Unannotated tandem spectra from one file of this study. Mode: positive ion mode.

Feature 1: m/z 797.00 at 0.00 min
mass = [454.0065, 454.9966, 568.9966, 637.1175, 654.0696, 682.0537, 753.0835, 778.1428, 779.1012, 780.0706]
abundance = [100, 14, 7, 8, 12, 31, 6, 7, 47, 8]

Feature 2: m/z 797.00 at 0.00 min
mass = [454.0101, 454.9993, 568.9996, 637.1233, 654.0466, 682.0611, 753.0883, 778.1493, 779.1072, 780.0742]
abundance = [100, 15, 7, 8, 11, 31, 6, 7, 46, 8]

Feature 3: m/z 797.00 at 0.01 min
mass = [454.0081, 454.9991, 568.9977, 637.1222, 654.0457, 682.0571, 753.0874, 778.1470, 779.1031, 780.0730]
abundance = [100, 15, 7, 7, 12, 31, 6, 7, 46, 8]

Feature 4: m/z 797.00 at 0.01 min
mass = [454.0064, 454.9952, 569.0000, 637.1202, 654.0422, 682.0536, 753.0829, 778.1421, 779.1001, 780.0692]
abundance = [100, 14, 7, 7, 12, 31, 6, 7, 46, 8]

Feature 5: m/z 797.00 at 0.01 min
mass = [454.0095, 454.9960, 569.0026, 637.1223, 654.0446, 682.0586, 753.0884, 778.1429, 779.1045, 780.0720]
abundance = [100, 15, 7, 7, 12, 31, 6, 7, 47, 8]

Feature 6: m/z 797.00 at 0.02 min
mass = [454.0087, 454.9957, 569.0038, 637.1219, 650.0790, 654.0699, 682.0590, 778.1166, 779.0999, 780.0707]
abundance = [100, 15, 7, 8, 6, 12, 31, 7, 47, 8]

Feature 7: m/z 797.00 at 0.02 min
mass = [454.0085, 454.9985, 569.0087, 637.1245, 650.0804, 654.0433, 682.0612, 778.1166, 779.0997, 780.0717]
abundance = [100, 15, 7, 8, 6, 11, 31, 7, 47, 8]

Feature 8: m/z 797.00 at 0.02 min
mass = [454.0104, 454.9993, 569.0110, 637.1276, 654.0461, 682.0635, 753.0889, 778.1205, 779.1040, 780.0740]
abundance = [100, 15, 7, 8, 12, 32, 6, 7, 47, 8]

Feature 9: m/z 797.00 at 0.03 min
mass = [454.0091, 454.9974, 569.0103, 637.1267, 654.0457, 682.0637, 753.0894, 778.1207, 779.1012, 780.0718]
abundance = [100, 15, 7, 8, 11, 31, 6, 7, 47, 8]

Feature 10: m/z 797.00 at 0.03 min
mass = [454.0073, 454.9973, 569.0066, 637.1262, 654.0444, 682.0617, 753.0875, 778.1444, 779.1034, 780.0701]
abundance = [100, 15, 7, 8, 11, 31, 6, 7, 48, 8]

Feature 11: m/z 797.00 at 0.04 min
mass = [454.0079, 454.9974, 569.0065, 637.1294, 654.0707, 682.0638, 753.0890, 778.1453, 779.1062, 780.0712]
abundance = [100, 15, 7, 8, 12, 31, 6, 7, 48, 8]

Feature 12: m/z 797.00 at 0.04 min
mass = [454.0106, 454.9991, 569.0117, 637.1288, 654.0729, 682.0663, 753.0944, 778.1476, 779.1090, 780.0743]
abundance = [100, 15, 7, 8, 12, 31, 6, 7, 47, 8]

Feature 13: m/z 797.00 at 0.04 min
mass = [454.0093, 454.9980, 569.0087, 637.1261, 654.0724, 682.0642, 753.1031, 778.1432, 779.1094, 780.1062]
abundance = [100, 15, 7, 8, 12, 32, 6, 7, 47, 8]

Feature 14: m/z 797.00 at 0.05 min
mass = [454.0136, 455.0008, 569.0103, 637.1289, 654.0771, 682.0676, 753.1075, 778.1494, 779.1140, 780.1091]
abundance = [100, 15, 7, 8, 12, 32, 6, 7, 47, 8]

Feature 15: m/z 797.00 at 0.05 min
mass = [454.0148, 455.0020, 569.0092, 637.1285, 654.0541, 682.0676, 753.1083, 778.1512, 779.1135, 780.0818]
abundance = [100, 15, 7, 8, 11, 32, 6, 7, 47, 8]

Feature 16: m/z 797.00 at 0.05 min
mass = [454.0112, 455.0013, 569.0071, 637.1252, 654.0524, 682.0642, 753.1045, 778.1550, 779.1130, 780.0786]
abundance = [100, 15, 7, 8, 11, 32, 7, 7, 47, 8]

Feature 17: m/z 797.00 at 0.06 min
mass = [454.0080, 454.9998, 569.0012, 637.1178, 654.0483, 682.0574, 753.1027, 778.1520, 779.1069, 780.1040]
abundance = [100, 15, 7, 7, 11, 32, 6, 7, 47, 8]

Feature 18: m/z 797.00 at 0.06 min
mass = [454.0083, 454.9992, 569.0016, 637.1202, 654.0469, 682.0579, 753.0933, 778.1528, 779.1061, 780.0780]
abundance = [100, 15, 7, 7, 11, 31, 6, 6, 47, 8]

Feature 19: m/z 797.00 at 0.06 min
mass = [454.0086, 455.0006, 569.0021, 637.1252, 654.0490, 682.0602, 753.0903, 778.1394, 779.1088, 780.0780]
abundance = [100, 15, 7, 8, 11, 31, 6, 6, 46, 8]

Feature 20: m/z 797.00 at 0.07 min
mass = [454.0155, 455.0115, 569.0034, 637.1278, 654.0529, 682.0627, 753.0941, 778.1548, 779.1160, 780.1171]
abundance = [100, 14, 7, 8, 11, 31, 6, 7, 47, 8]

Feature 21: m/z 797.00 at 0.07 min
mass = [454.0087, 455.0004, 568.9983, 637.1240, 650.0975, 654.0535, 682.0621, 778.1503, 779.1079, 780.0972]
abundance = [100, 14, 7, 7, 6, 11, 31, 7, 46, 8]

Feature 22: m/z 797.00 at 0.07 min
mass = [454.0139, 455.0101, 568.9987, 637.1269, 650.1052, 654.0541, 682.0662, 778.1509, 779.1111, 780.1003]
abundance = [100, 14, 7, 7, 6, 11, 31, 6, 46, 8]

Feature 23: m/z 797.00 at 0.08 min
mass = [454.0100, 454.9972, 568.9982, 637.1271, 650.1031, 654.0520, 682.0641, 778.1506, 779.1085, 780.0972]
abundance = [100, 15, 7, 7, 6, 11, 31, 6, 47, 8]

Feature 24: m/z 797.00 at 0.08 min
mass = [454.0075, 454.9982, 569.0022, 637.1239, 650.0974, 654.0483, 682.0610, 778.1484, 779.1072, 780.0764]
abundance = [100, 15, 7, 7, 6, 11, 31, 6, 46, 8]

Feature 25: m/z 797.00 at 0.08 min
mass = [454.0081, 455.0002, 569.0075, 637.1250, 650.1008, 654.0526, 682.0647, 778.1508, 779.1118, 780.0797]
abundance = [100, 15, 7, 7, 6, 11, 31, 6, 46, 8]

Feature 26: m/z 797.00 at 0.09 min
mass = [454.0068, 454.9994, 569.0060, 637.1237, 650.0996, 654.0499, 682.0623, 778.1487, 779.1088, 780.0775]
abundance = [100, 15, 7, 7, 6, 11, 31, 6, 46, 8]

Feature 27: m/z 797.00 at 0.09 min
mass = [454.0068, 455.0001, 569.0087, 637.1241, 650.1000, 654.0496, 682.0626, 753.0957, 779.1100, 780.0789]
abundance = [100, 15, 7, 6, 6, 11, 31, 6, 46, 8]

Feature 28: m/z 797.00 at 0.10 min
mass = [454.0099, 455.0017, 569.0076, 637.1282, 650.1021, 654.0902, 682.0667, 778.1525, 779.1124, 780.1149]
abundance = [100, 15, 7, 7, 6, 12, 31, 6, 46, 9]

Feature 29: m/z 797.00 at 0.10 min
mass = [454.0085, 455.0012, 569.0012, 637.1257, 650.0924, 654.0875, 682.0632, 778.1554, 779.1090, 780.1088]
abundance = [100, 15, 7, 7, 6, 12, 31, 6, 47, 9]

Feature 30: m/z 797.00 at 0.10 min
mass = [454.0099, 455.0027, 569.0052, 637.1298, 650.1000, 654.0909, 682.0663, 753.0983, 779.1141, 780.0806]
abundance = [100, 15, 7, 7, 6, 12, 31, 6, 47, 8]

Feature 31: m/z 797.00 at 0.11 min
mass = [454.0104, 455.0009, 569.0040, 637.1339, 650.0977, 654.0913, 682.0657, 778.1593, 779.1138, 780.0793]
abundance = [100, 15, 7, 7, 7, 12, 30, 6, 47, 8]

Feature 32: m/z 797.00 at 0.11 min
mass = [454.0092, 454.9974, 568.9995, 637.1263, 650.0898, 654.0873, 682.0618, 778.1482, 779.1095, 780.0802]
abundance = [100, 15, 7, 7, 7, 12, 31, 7, 47, 8]

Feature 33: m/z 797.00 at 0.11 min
mass = [454.0060, 454.9951, 568.9969, 637.1208, 650.0795, 654.0833, 682.0593, 778.1525, 779.1062, 780.0814]
abundance = [100, 15, 7, 8, 7, 12, 30, 7, 47, 8]

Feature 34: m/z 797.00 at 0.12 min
mass = [454.0089, 454.9946, 568.9968, 637.1218, 650.0831, 654.0845, 682.0626, 778.1530, 779.1090, 780.1113]
abundance = [100, 15, 7, 8, 6, 12, 30, 7, 46, 9]

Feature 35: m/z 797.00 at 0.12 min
mass = [454.0067, 454.9924, 568.9980, 637.1167, 650.0787, 654.0797, 682.0588, 778.1488, 779.1039, 780.0773]
abundance = [100, 15, 7, 8, 6, 12, 30, 7, 47, 8]

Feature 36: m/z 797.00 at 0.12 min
mass = [454.0087, 454.9940, 568.9983, 637.1196, 650.0804, 654.0837, 682.0605, 778.1497, 779.1061, 780.0770]
abundance = [100, 16, 7, 8, 6, 12, 30, 7, 47, 8]

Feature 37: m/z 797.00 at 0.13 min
mass = [454.0089, 454.9946, 568.9973, 637.1222, 650.0813, 654.0808, 682.0596, 753.0908, 779.1061, 780.0776]
abundance = [100, 15, 6, 8, 6, 12, 30, 6, 47, 8]

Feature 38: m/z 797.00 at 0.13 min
mass = [454.0092, 454.9962, 568.9976, 637.1294, 650.0812, 654.0518, 682.0632, 753.1021, 779.1085, 780.1066]
abundance = [100, 15, 6, 8, 6, 11, 31, 7, 46, 9]

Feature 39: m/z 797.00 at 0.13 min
mass = [454.0099, 454.9937, 568.9955, 637.1278, 650.0804, 654.0784, 682.0643, 753.1016, 779.1066, 780.1027]
abundance = [100, 15, 6, 8, 7, 12, 31, 7, 47, 9]

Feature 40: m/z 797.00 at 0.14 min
mass = [454.0068, 454.9906, 568.9963, 637.1257, 650.0781, 654.0488, 682.0604, 753.0989, 779.1033, 780.1013]
abundance = [100, 16, 6, 9, 7, 11, 31, 7, 49, 9]

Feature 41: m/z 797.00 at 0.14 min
mass = [454.0111, 454.9948, 569.0048, 637.1378, 650.0870, 654.0515, 682.0654, 753.1027, 779.1079, 780.0784]
abundance = [100, 16, 6, 9, 7, 11, 31, 7, 48, 9]

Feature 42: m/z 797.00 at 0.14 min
mass = [454.0116, 454.9958, 569.0044, 637.1371, 650.0944, 654.0811, 682.0662, 753.1034, 779.1100, 780.0806]
abundance = [100, 16, 6, 9, 7, 12, 31, 7, 47, 8]

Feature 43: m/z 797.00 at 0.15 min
mass = [454.0089, 454.9951, 569.0022, 637.1321, 650.0922, 654.0522, 682.0640, 753.1033, 779.1099, 780.0814]
abundance = [100, 16, 6, 9, 7, 11, 31, 7, 47, 9]

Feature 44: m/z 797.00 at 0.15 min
mass = [454.0134, 454.9982, 569.0032, 637.1356, 650.0931, 654.0565, 682.0687, 753.1075, 779.1156, 780.0857]
abundance = [100, 16, 6, 9, 7, 11, 31, 7, 47, 9]

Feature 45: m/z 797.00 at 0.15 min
mass = [454.0135, 454.9974, 568.9969, 637.1255, 650.0885, 654.0529, 682.0656, 753.1063, 779.1124, 780.0837]
abundance = [100, 16, 7, 10, 7, 11, 31, 7, 47, 9]

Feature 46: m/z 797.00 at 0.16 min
mass = [454.0115, 454.9952, 568.9933, 637.1239, 650.0886, 654.0483, 682.0609, 753.1058, 779.1086, 780.0779]
abundance = [100, 16, 6, 9, 7, 11, 31, 7, 47, 9]

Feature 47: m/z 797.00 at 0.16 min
mass = [454.0100, 454.9938, 568.9973, 637.1273, 650.0874, 654.0494, 682.0635, 753.1073, 779.1123, 780.1077]
abundance = [100, 15, 6, 9, 7, 11, 30, 7, 46, 9]

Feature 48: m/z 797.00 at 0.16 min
mass = [454.0104, 454.9967, 569.0010, 637.1357, 650.0867, 654.0747, 682.0649, 753.1034, 779.1155, 780.1069]
abundance = [100, 15, 6, 9, 7, 12, 30, 7, 46, 9]

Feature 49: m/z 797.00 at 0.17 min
mass = [454.0107, 454.9990, 569.0035, 637.1367, 650.0845, 654.0531, 682.0635, 753.1024, 779.1145, 780.1078]
abundance = [100, 15, 6, 10, 7, 11, 31, 6, 45, 9]

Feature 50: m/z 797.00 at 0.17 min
mass = [454.0133, 454.9996, 569.0032, 637.1368, 650.0836, 654.0864, 682.0643, 753.1007, 779.1152, 780.0839]
abundance = [100, 15, 6, 9, 7, 12, 30, 6, 45, 8]

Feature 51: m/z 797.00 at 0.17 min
mass = [454.0193, 455.0111, 569.0088, 637.1473, 650.0923, 654.0931, 682.0708, 753.1055, 779.1213, 780.0896]
abundance = [100, 15, 6, 9, 7, 12, 30, 6, 44, 8]

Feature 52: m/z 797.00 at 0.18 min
mass = [454.0134, 454.9993, 569.0056, 637.1466, 650.0900, 654.0878, 682.0671, 753.1042, 779.1199, 780.0890]
abundance = [100, 15, 6, 9, 7, 12, 31, 6, 44, 8]

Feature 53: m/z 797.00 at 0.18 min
mass = [454.0149, 455.0020, 569.0070, 637.1476, 650.0964, 654.0942, 682.0712, 753.1067, 779.1239, 780.0916]
abundance = [100, 15, 6, 9, 6, 12, 30, 6, 44, 8]

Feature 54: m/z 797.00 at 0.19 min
mass = [454.0162, 455.0045, 569.0090, 637.1458, 650.0948, 654.0966, 682.0742, 753.1096, 779.1276, 780.0958]
abundance = [100, 15, 6, 9, 6, 12, 31, 6, 44, 8]

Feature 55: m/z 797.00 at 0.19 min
mass = [454.0120, 455.0035, 569.0076, 637.1435, 650.0916, 654.0807, 682.0721, 753.1046, 779.1232, 780.0912]
abundance = [100, 15, 7, 10, 7, 12, 31, 7, 44, 9]

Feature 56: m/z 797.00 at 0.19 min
mass = [454.0129, 455.0033, 569.0121, 637.1463, 650.0936, 654.0811, 682.0732, 753.1053, 779.1250, 780.1187]
abundance = [100, 15, 7, 10, 7, 12, 31, 6, 44, 9]

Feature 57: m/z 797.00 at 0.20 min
mass = [454.0105, 455.0006, 569.0086, 637.1371, 650.0928, 654.0780, 682.0707, 753.1016, 779.1223, 780.1129]
abundance = [100, 16, 7, 9, 7, 12, 31, 7, 44, 9]

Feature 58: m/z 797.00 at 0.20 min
mass = [454.0139, 455.0045, 569.0121, 637.1453, 650.0997, 654.0829, 682.0746, 753.1062, 779.1271, 780.1152]
abundance = [100, 16, 6, 9, 7, 12, 31, 7, 44, 9]

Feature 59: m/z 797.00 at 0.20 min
mass = [454.0115, 455.0031, 569.0109, 637.1384, 650.0981, 654.0792, 682.0726, 753.1024, 779.1235, 780.1136]
abundance = [100, 16, 6, 9, 7, 12, 31, 6, 44, 9]

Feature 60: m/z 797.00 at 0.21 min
mass = [454.0098, 454.9999, 569.0085, 637.1410, 650.0988, 654.0758, 682.0696, 753.1045, 779.1215, 780.1113]
abundance = [100, 15, 6, 9, 7, 11, 30, 6, 44, 9]

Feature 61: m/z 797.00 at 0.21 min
mass = [454.0084, 454.9995, 569.0074, 637.1397, 650.0914, 654.0743, 682.0694, 753.1012, 779.1177, 780.1105]
abundance = [100, 15, 6, 9, 7, 11, 30, 6, 44, 9]

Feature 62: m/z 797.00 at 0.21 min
mass = [454.0130, 455.0030, 569.0131, 637.1429, 650.1042, 654.0809, 682.0793, 778.1641, 779.1235, 780.1123]
abundance = [100, 15, 6, 9, 7, 12, 30, 6, 44, 9]

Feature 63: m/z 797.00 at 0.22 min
mass = [454.0111, 455.0009, 569.0099, 637.1393, 650.0975, 654.0767, 682.0735, 753.0988, 779.1193, 780.1127]
abundance = [100, 15, 6, 9, 7, 12, 31, 6, 44, 9]

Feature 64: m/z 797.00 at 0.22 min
mass = [454.0129, 455.0008, 569.0123, 637.1400, 650.1005, 654.0784, 682.0707, 753.1008, 779.1216, 780.1130]
abundance = [100, 15, 6, 9, 7, 12, 30, 6, 44, 9]

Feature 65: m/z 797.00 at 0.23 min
mass = [454.0131, 454.9989, 569.0131, 637.1407, 650.0972, 654.0729, 682.0739, 753.0988, 779.1184, 780.0833]
abundance = [100, 15, 6, 9, 7, 12, 31, 6, 44, 8]

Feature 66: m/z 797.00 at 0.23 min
mass = [454.0114, 454.9977, 569.0109, 637.1400, 650.0919, 654.0701, 682.0707, 753.0953, 779.1144, 780.0795]
abundance = [100, 15, 6, 9, 6, 12, 31, 6, 44, 8]

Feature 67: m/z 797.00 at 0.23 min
mass = [454.0096, 454.9981, 569.0075, 637.1390, 650.0928, 654.0686, 682.0648, 753.0872, 779.1104, 780.0796]
abundance = [100, 15, 6, 9, 6, 12, 30, 6, 44, 8]

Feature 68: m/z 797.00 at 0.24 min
mass = [454.0112, 455.0005, 569.0084, 637.1381, 650.0923, 654.0710, 682.0669, 753.0872, 779.1141, 780.0824]
abundance = [100, 15, 6, 9, 6, 12, 29, 6, 44, 8]

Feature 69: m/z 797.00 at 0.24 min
mass = [454.0130, 455.0002, 569.0082, 637.1411, 650.0906, 654.0739, 682.0710, 753.0933, 779.1200, 780.0868]
abundance = [100, 15, 7, 9, 6, 12, 30, 6, 45, 9]

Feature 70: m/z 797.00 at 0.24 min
mass = [454.0147, 455.0082, 569.0154, 637.1282, 650.0905, 654.0740, 682.0713, 753.0874, 779.1218, 780.1277]
abundance = [100, 14, 7, 10, 6, 11, 30, 6, 44, 9]

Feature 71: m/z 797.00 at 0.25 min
mass = [454.0118, 454.9974, 569.0064, 637.1249, 650.0868, 654.0680, 682.0679, 753.0823, 779.1138, 780.1216]
abundance = [100, 15, 7, 9, 6, 11, 30, 6, 45, 9]

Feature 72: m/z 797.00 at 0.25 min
mass = [454.0123, 455.0062, 569.0046, 637.1245, 650.0850, 654.0643, 682.0668, 753.0819, 779.1096, 780.1188]
abundance = [100, 14, 7, 9, 6, 11, 30, 6, 44, 9]

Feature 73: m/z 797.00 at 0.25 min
mass = [454.0128, 455.0072, 569.0050, 637.1291, 650.0876, 654.0736, 682.0704, 753.0879, 779.1140, 780.1199]
abundance = [100, 15, 7, 9, 6, 11, 30, 6, 44, 9]

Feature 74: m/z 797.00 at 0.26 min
mass = [454.0148, 455.0079, 569.0060, 637.1406, 650.0927, 654.0496, 682.0739, 753.0900, 779.1183, 780.1193]
abundance = [100, 15, 7, 9, 6, 11, 30, 6, 44, 9]

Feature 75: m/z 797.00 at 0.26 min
mass = [454.0150, 455.0079, 569.0072, 637.1408, 650.0940, 654.0504, 682.0724, 753.0896, 779.1188, 780.1202]
abundance = [100, 15, 7, 9, 6, 11, 30, 6, 45, 9]

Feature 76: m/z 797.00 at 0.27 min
mass = [454.0128, 455.0075, 569.0051, 637.1384, 650.0854, 654.0698, 682.0681, 753.0879, 779.1130, 780.1185]
abundance = [100, 15, 7, 9, 6, 11, 30, 6, 45, 9]

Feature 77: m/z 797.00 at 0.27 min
mass = [454.0137, 455.0096, 569.0089, 637.1371, 650.0836, 654.0704, 682.0682, 753.0919, 779.1123, 780.1158]
abundance = [100, 15, 7, 9, 6, 12, 30, 6, 46, 9]

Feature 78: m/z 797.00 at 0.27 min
mass = [454.0118, 455.0008, 569.0078, 637.1309, 650.0818, 654.0682, 682.0674, 753.0837, 779.1116, 780.0874]
abundance = [100, 15, 7, 9, 6, 12, 30, 6, 47, 8]

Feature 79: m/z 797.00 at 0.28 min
mass = [454.0101, 455.0002, 569.0046, 637.1308, 650.0797, 654.0664, 682.0620, 753.0853, 779.1079, 780.1147]
abundance = [100, 16, 7, 9, 6, 12, 30, 6, 47, 9]

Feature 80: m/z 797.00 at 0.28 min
mass = [454.0106, 455.0034, 569.0093, 637.1250, 650.0774, 654.0654, 682.0622, 753.0861, 779.1079, 780.1115]
abundance = [100, 15, 7, 9, 6, 12, 30, 6, 47, 9]

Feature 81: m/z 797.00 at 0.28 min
mass = [454.0139, 455.0146, 569.0151, 637.1302, 650.0785, 654.0660, 682.0647, 753.0938, 779.1117, 780.1117]
abundance = [100, 15, 7, 10, 7, 12, 30, 6, 47, 9]

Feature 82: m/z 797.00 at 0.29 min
mass = [454.0087, 455.0049, 569.0139, 637.1289, 650.0760, 654.0453, 682.0629, 753.0878, 779.1112, 780.1084]
abundance = [100, 15, 7, 11, 7, 11, 30, 7, 47, 9]

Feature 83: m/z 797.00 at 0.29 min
mass = [454.0082, 455.0040, 569.0120, 637.1274, 650.0759, 654.0674, 682.0621, 753.0884, 779.1101, 780.1038]
abundance = [100, 15, 7, 10, 7, 12, 31, 6, 47, 9]

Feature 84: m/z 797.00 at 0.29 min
mass = [454.0070, 455.0007, 569.0096, 637.1265, 650.0726, 654.0637, 682.0599, 753.0823, 779.1053, 780.0997]
abundance = [100, 16, 7, 10, 7, 12, 31, 7, 48, 9]

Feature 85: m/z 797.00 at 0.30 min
mass = [454.0068, 455.0021, 569.0057, 637.1270, 650.0719, 654.0629, 682.0583, 753.0815, 779.1038, 780.0774]
abundance = [100, 16, 7, 10, 6, 12, 31, 7, 47, 9]

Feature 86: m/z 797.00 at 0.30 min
mass = [454.0052, 454.9993, 569.0016, 637.1239, 650.0729, 654.0575, 682.0547, 753.0822, 779.1016, 780.0763]
abundance = [100, 15, 7, 9, 6, 12, 31, 6, 47, 9]

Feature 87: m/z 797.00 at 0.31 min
mass = [454.0043, 454.9999, 569.0054, 637.1287, 650.0802, 654.0588, 682.0580, 753.0807, 779.1033, 780.0782]
abundance = [100, 15, 7, 10, 7, 12, 31, 6, 47, 9]

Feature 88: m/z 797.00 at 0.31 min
mass = [454.0062, 455.0020, 569.0081, 637.1320, 650.0861, 654.0631, 682.0637, 753.0864, 779.1072, 780.1145]
abundance = [100, 15, 7, 9, 7, 12, 31, 6, 47, 9]

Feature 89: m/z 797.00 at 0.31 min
mass = [454.0051, 455.0015, 569.0064, 637.1292, 650.0820, 654.0613, 682.0613, 753.0861, 779.1086, 780.1198]
abundance = [100, 15, 7, 10, 6, 12, 31, 6, 47, 9]

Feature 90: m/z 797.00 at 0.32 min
mass = [454.0083, 455.0024, 569.0120, 637.1365, 650.0850, 654.0657, 682.0696, 753.0870, 779.1134, 780.1139]
abundance = [100, 15, 7, 10, 7, 12, 31, 6, 46, 9]

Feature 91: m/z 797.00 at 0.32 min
mass = [454.0095, 455.0038, 569.0123, 637.1326, 650.0873, 651.0665, 654.0663, 682.0676, 779.1132, 780.1130]
abundance = [100, 16, 7, 10, 7, 6, 12, 31, 46, 9]

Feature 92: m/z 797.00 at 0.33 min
mass = [454.0088, 455.0027, 569.0087, 637.1321, 650.0848, 651.0650, 654.0659, 682.0607, 779.1132, 780.1106]
abundance = [100, 16, 7, 10, 7, 6, 12, 31, 47, 9]

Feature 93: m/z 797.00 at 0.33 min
mass = [454.0112, 455.0035, 569.0103, 637.1356, 650.0854, 651.0745, 654.0693, 682.0625, 779.1140, 780.1119]
abundance = [100, 16, 7, 10, 7, 6, 12, 31, 47, 9]

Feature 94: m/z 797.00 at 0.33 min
mass = [454.0120, 455.0020, 569.0137, 637.1353, 650.0880, 654.0671, 682.0629, 753.0929, 779.1133, 780.1104]
abundance = [100, 16, 7, 10, 7, 11, 31, 6, 46, 9]

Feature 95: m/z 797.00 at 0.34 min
mass = [454.0128, 455.0009, 569.0193, 637.1326, 650.0911, 654.0487, 682.0701, 753.0909, 779.1139, 780.1111]
abundance = [100, 16, 7, 10, 7, 11, 31, 7, 46, 9]

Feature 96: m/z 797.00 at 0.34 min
mass = [454.0092, 455.0002, 569.0153, 637.1271, 650.0870, 654.0486, 682.0658, 753.0836, 779.1113, 780.1102]
abundance = [100, 16, 7, 10, 7, 11, 32, 7, 47, 9]

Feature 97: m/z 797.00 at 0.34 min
mass = [454.0096, 454.9996, 569.0093, 637.1254, 650.0828, 654.0458, 682.0649, 753.0815, 779.1088, 780.1068]
abundance = [100, 16, 7, 10, 7, 11, 32, 7, 47, 9]

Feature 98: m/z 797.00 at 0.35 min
mass = [454.0141, 455.0095, 569.0145, 637.1330, 650.0840, 654.0472, 682.0648, 753.0797, 779.1093, 780.0828]
abundance = [100, 15, 7, 11, 7, 11, 32, 7, 47, 9]

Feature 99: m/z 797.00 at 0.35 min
mass = [454.0112, 455.0020, 569.0140, 637.1320, 650.0842, 654.0472, 682.0668, 753.0831, 779.1082, 780.0846]
abundance = [100, 16, 7, 11, 7, 11, 32, 7, 47, 8]

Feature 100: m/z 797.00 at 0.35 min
mass = [454.0134, 455.0087, 569.0132, 637.1328, 650.0872, 654.0485, 682.0667, 753.0863, 779.1095, 780.0842]
abundance = [100, 15, 7, 10, 7, 11, 31, 7, 47, 8]

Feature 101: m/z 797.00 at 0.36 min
mass = [454.0081, 455.0008, 569.0139, 637.1321, 650.0854, 654.0500, 682.0656, 753.0844, 779.1064, 780.0828]
abundance = [100, 16, 7, 10, 6, 11, 31, 7, 47, 8]

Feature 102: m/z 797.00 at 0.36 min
mass = [454.0126, 455.0034, 569.0182, 637.1343, 650.0902, 654.0520, 682.0698, 753.0891, 779.1099, 780.0852]
abundance = [100, 15, 7, 9, 7, 11, 31, 7, 47, 8]

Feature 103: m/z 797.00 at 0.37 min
mass = [454.0104, 455.0016, 569.0177, 637.1310, 650.0889, 654.0498, 682.0615, 753.0912, 779.1094, 780.0826]
abundance = [100, 15, 7, 9, 6, 11, 31, 7, 47, 9]

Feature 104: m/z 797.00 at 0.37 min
mass = [454.0162, 455.0131, 569.0148, 637.1351, 650.0940, 654.0497, 682.0660, 753.0983, 779.1139, 780.0812]
abundance = [100, 14, 7, 10, 6, 11, 31, 7, 46, 9]

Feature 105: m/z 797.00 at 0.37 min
mass = [454.0136, 455.0107, 569.0103, 637.1322, 650.0907, 654.0444, 682.0604, 753.0920, 779.1096, 780.0764]
abundance = [100, 14, 7, 9, 6, 11, 31, 6, 46, 9]

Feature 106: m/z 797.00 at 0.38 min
mass = [454.0163, 455.0118, 569.0126, 637.1346, 650.0919, 654.0721, 682.0635, 753.0948, 779.1140, 780.0785]
abundance = [100, 14, 7, 9, 6, 12, 32, 6, 46, 9]

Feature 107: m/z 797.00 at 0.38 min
mass = [454.0173, 455.0129, 569.0149, 637.1405, 650.0927, 654.0737, 682.0711, 753.0961, 779.1179, 780.0782]
abundance = [100, 15, 7, 9, 6, 12, 32, 6, 45, 9]

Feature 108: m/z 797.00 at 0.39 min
mass = [454.0181, 455.0112, 569.0128, 637.1400, 650.0930, 654.0518, 682.0714, 753.0984, 779.1158, 780.0798]
abundance = [100, 15, 7, 9, 6, 11, 32, 6, 45, 9]

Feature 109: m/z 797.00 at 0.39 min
mass = [454.0186, 455.0116, 569.0139, 637.1425, 650.0917, 654.0542, 682.0731, 753.1007, 779.1194, 780.0841]
abundance = [100, 15, 7, 9, 6, 11, 32, 6, 44, 9]

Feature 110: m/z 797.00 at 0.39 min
mass = [454.0172, 455.0123, 569.0099, 637.1368, 650.0825, 654.0768, 682.0679, 753.0972, 779.1146, 780.0822]
abundance = [100, 14, 7, 9, 6, 12, 31, 6, 45, 8]

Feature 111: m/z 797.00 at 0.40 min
mass = [454.0153, 455.0089, 569.0052, 637.1330, 650.0808, 654.0758, 682.0629, 753.0997, 779.1107, 780.1183]
abundance = [100, 14, 7, 9, 6, 11, 31, 6, 45, 9]

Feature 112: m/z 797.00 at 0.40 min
mass = [454.0159, 455.0095, 569.0074, 637.1306, 650.0844, 654.0792, 682.0682, 753.0970, 779.1189, 780.0967]
abundance = [100, 15, 7, 9, 6, 12, 31, 6, 46, 8]

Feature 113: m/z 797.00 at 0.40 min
mass = [454.0182, 455.0104, 569.0120, 637.1387, 650.0863, 654.0844, 682.0709, 778.1627, 779.1198, 780.1022]
abundance = [100, 15, 7, 9, 6, 12, 31, 6, 46, 8]

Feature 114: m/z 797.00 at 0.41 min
mass = [454.0193, 455.0132, 569.0164, 637.1401, 654.0842, 682.0731, 753.1057, 778.1637, 779.1232, 780.1045]
abundance = [100, 15, 7, 9, 12, 31, 6, 6, 46, 8]

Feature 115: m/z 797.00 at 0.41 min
mass = [454.0210, 455.0129, 569.0129, 637.1414, 654.0875, 682.0756, 753.1035, 778.1648, 779.1274, 780.1393]
abundance = [100, 15, 7, 9, 12, 31, 6, 6, 46, 8]

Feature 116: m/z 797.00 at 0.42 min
mass = [454.0229, 455.0142, 569.0159, 637.1431, 650.0886, 654.0612, 682.0812, 753.1116, 779.1324, 780.1426]
abundance = [100, 15, 7, 8, 6, 11, 31, 6, 46, 8]

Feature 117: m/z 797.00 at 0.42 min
mass = [454.0247, 455.0158, 569.0206, 637.1443, 651.0868, 654.0630, 682.0813, 753.1064, 779.1313, 780.1090]
abundance = [100, 15, 7, 8, 6, 11, 31, 6, 46, 8]

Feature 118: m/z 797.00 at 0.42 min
mass = [454.0240, 455.0137, 569.0169, 637.1370, 650.0836, 654.0585, 682.0763, 778.1533, 779.1266, 780.1086]
abundance = [100, 15, 7, 8, 6, 11, 31, 6, 45, 8]

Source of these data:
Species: Xenorhabdus nematophila
Mass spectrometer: LTQ Velos
Method: LTQ Velos LC-MS/MS
Data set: desferrioxamine Xenorhabdus
